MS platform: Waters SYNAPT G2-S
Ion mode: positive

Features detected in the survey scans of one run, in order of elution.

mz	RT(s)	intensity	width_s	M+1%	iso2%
141.050	1062	4.0e2	26	-	-
632.112	1063	8.7e2	22	-	-
123.040	1063	4.5e2	22	-	-
762.218	1064	1.0e3	12	-	-
226.010	1064	8.2e2	13	-	-
389.394	1064	4.0e2	15	-	-
761.224	1071	1.3e3	8	-	-
188.176	1074	7.4e2	5	-	-
538.164	1075	5.3e2	11	-	-
401.217	1075	4.1e2	10	-	-
802.234	1077	4.1e2	10	-	-
783.144	1078	4.1e2	29	-	-
762.220	1079	7.4e2	7	-	-
633.106	1079	4.3e2	5	-	-
570.594	1082	5.4e2	5	-	-
368.423	1083	4.9e2	6	-	-
688.204	1087	5.4e2	6	-	-
528.512	1087	4.4e2	56	-	-
145.027	1088	8.0e2	34	-	-
530.526	1090	4.3e2	21	49	-
782.157	1091	4.2e2	10	-	-
389.396	1091	3.7e2	20	-	-
801.258	1092	3.7e2	5	-	-
100.024	1094	4.9e2	20	-	-
762.224	1096	4.8e2	9	-	-
707.127	1098	1.5e3	86	-	-
687.207	1098	8.0e2	9	-	-
301.025	1099	4.7e2	5	-	-
143.038	1100	1.3e3	21	-	-
112.112	1100	4.2e2	16	-	-
171.149	1101	1.0e3	69	-	-
307.012	1101	9.8e2	44	-	-
780.148	1102	1.5e3	69	-	-
266.035	1102	1.4e3	27	-	-
708.128	1102	6.3e2	68	-	-
267.037	1102	5.5e2	10	-	-
389.394	1103	4.3e2	17	-	-
439.171	1104	1.3e3	57	-	-
782.147	1104	8.7e2	57	47	-
367.020	1104	5.9e2	22	-	-
100.075	1104	5.1e2	28	-	-
165.051	1104	4.5e2	35	-	-
160.045	1104	3.7e2	29	-	-
243.020	1105	9.6e2	32	29	-
613.181	1105	8.7e2	21	-	-
279.952	1105	4.5e2	12	-	-
309.009	1105	4.3e2	14	-	-
706.130	1106	1.4e3	102	-	-
182.999	1106	6.9e2	41	-	-
324.986	1106	4.5e2	41	-	-
348.325	1106	3.7e2	24	-	-
101.008	1108	1.3e3	81	-	-
102.009	1108	3.9e2	15	-	-
326.965	1108	3.7e2	15	-	-
376.931	1109	4.2e2	44	-	-
278.951	1110	1.4e3	31	-	-
383.998	1110	5.8e2	43	-	-
783.140	1110	4.3e2	15	73	-
224.025	1111	5.4e2	20	-	-
464.997	1111	4.3e2	15	-	-
404.989	1112	5.4e2	20	-	-
123.040	1112	5.4e2	22	-	-
258.997	1112	5.0e2	21	-	-
368.022	1112	4.7e2	15	-	-
268.032	1112	4.7e2	26	-	-
360.957	1112	4.0e2	25	-	-
781.146	1113	1.5e3	75	-	-
286.043	1113	1.4e3	49	-	-
300.022	1113	5.9e2	10	-	-
136.940	1113	4.8e2	37	-	-
244.980	1113	4.6e2	22	-	-
384.995	1113	4.2e2	31	-	-
323.990	1113	4.1e2	20	-	-
474.467	1113	3.8e2	13	-	-
203.063	1113	3.8e2	7	-	-
267.034	1113	3.7e2	9	-	-
287.040	1114	7.0e2	15	-	-
280.949	1114	4.9e2	31	-	-
382.997	1115	1.2e3	67	-	-
268.034	1115	4.3e2	32	-	-
802.250	1115	3.9e2	8	-	-
114.893	1115	3.8e2	33	-	-
308.012	1115	3.7e2	20	-	-
257.968	1115	3.7e2	23	-	-
436.940	1116	6.3e2	54	-	-
460.477	1118	5.0e2	67	-	-
287.040	1121	7.3e2	39	-	-
323.992	1123	4.2e2	8	-	-
355.069	1125	1.0e3	110	-	-
783.147	1125	4.2e2	27	-	-
294.928	1126	4.2e2	34	-	-
708.135	1128	4.2e2	8	-	-
145.028	1130	8.5e2	71	-	-
367.018	1130	5.4e2	14	-	-
356.070	1130	4.5e2	25	-	-
312.361	1130	3.7e2	14	-	-
762.225	1133	4.1e2	10	62	-
762.204	1133	4.1e2	6	-	-
688.191	1138	5.5e2	15	-	-
225.022	1138	4.6e2	7	-	-
399.975	1140	4.1e2	5	-	-
101.019	1141	5.1e2	15	-	-
125.019	1142	4.1e2	3	-	-
762.214	1144	7.2e2	45	-	-
341.015	1144	4.4e2	15	-	-
323.986	1145	4.0e2	10	-	-
307.015	1147	4.8e2	8	-	-
141.049	1147	3.8e2	6	-	-
707.128	1148	8.5e2	36	-	-
783.139	1150	3.9e2	11	-	-
480.975	1152	5.3e2	5	-	-
763.213	1152	3.8e2	18	-	-
802.244	1157	4.5e2	29	-	-
278.949	1158	5.4e2	9	-	-
460.478	1158	3.7e2	27	-	-
144.032	1164	1.5e3	32	-	-
300.023	1164	6.0e2	19	-	-
104.992	1165	5.2e2	7	-	-
198.976	1166	9.6e2	19	17	-
228.008	1166	6.9e2	11	-	-
781.159	1166	3.9e2	13	-	-
613.180	1167	8.1e2	46	46	-
262.979	1167	6.4e2	47	-	-
240.002	1167	5.2e2	15	-	-
631.112	1167	3.9e2	12	-	-
338.966	1168	1.5e3	37	-	-
102.968	1169	5.9e2	45	-	-
287.040	1169	4.0e2	31	-	-
267.038	1169	3.7e2	3	-	-
707.135	1170	5.5e2	8	-	-
180.978	1170	4.7e2	12	-	-
111.091	1170	4.5e2	23	-	-
360.958	1170	4.0e2	19	-	-
322.989	1171	1.5e3	83	-	-
214.953	1171	7.1e2	24	-	-
398.975	1172	1.5e3	52	28	27
258.996	1172	5.7e2	45	-	-
389.396	1172	5.4e2	15	-	-
232.920	1172	4.4e2	20	-	-
423.197	1172	4.2e2	17	-	-
171.097	1173	6.5e2	54	-	-
124.087	1173	4.5e2	12	-	-
324.985	1173	4.2e2	15	-	-
836.225	1173	3.9e2	21	-	-
420.965	1174	6.3e2	82	22	-
143.040	1174	5.1e2	17	-	-
257.967	1175	8.7e2	21	-	-
706.131	1175	8.0e2	119	-	-
538.161	1175	6.3e2	25	-	-
496.952	1175	4.4e2	21	-	-
301.019	1176	9.3e2	68	-	-
260.957	1176	6.0e2	20	-	-
414.952	1177	9.3e2	23	-	-
688.197	1179	8.3e2	31	-	-
762.223	1180	6.1e2	30	-	-
171.099	1182	4.1e2	12	-	-
159.008	1183	1.8e3	207	-	-
230.250	1187	3.9e2	5	-	-
400.979	1187	3.7e2	12	-	-
779.134	1189	4.0e2	12	-	-
613.185	1192	6.9e2	4	-	-
836.236	1192	6.7e2	23	-	-
780.157	1193	4.0e2	15	-	-
171.098	1195	4.4e2	30	-	-
835.246	1196	5.3e2	8	-	-
383.001	1201	3.8e2	9	-	-
241.992	1203	6.4e2	9	-	-
707.135	1205	5.3e2	8	39	-
781.155	1209	6.4e2	9	-	-
439.177	1209	4.1e2	9	-	-
780.159	1212	3.8e2	9	-	-
496.952	1215	4.0e2	16	-	-
782.140	1218	3.9e2	8	-	-
516.539	1221	5.0e2	8	-	-
212.237	1222	3.8e2	25	-	-
324.986	1222	3.8e2	7	-	-
401.216	1223	4.7e2	20	-	-
688.198	1225	6.2e2	15	-	-
802.248	1225	4.9e2	7	-	-
382.997	1225	4.2e2	20	-	-
538.166	1225	4.1e2	12	-	-
836.242	1228	4.8e2	16	-	-
116.986	1232	3.9e2	14	-	-
301.016	1235	3.8e2	25	-	-
762.222	1236	5.8e2	16	-	-
348.329	1236	3.7e2	7	-	-
801.237	1240	5.7e2	12	-	-
460.475	1243	5.5e2	7	-	-
782.147	1246	5.0e2	68	-	-
341.017	1247	4.6e2	11	-	-
781.154	1248	5.9e2	12	-	-
528.510	1249	4.3e2	17	47	-
232.920	1251	3.9e2	6	-	-
227.006	1253	4.5e2	20	-	-
688.201	1256	6.4e2	11	-	-
360.957	1256	4.1e2	8	-	-
779.136	1257	5.0e2	10	-	-
570.593	1258	4.0e2	13	-	-
708.128	1261	4.1e2	12	-	-
145.028	1263	4.2e2	25	-	-
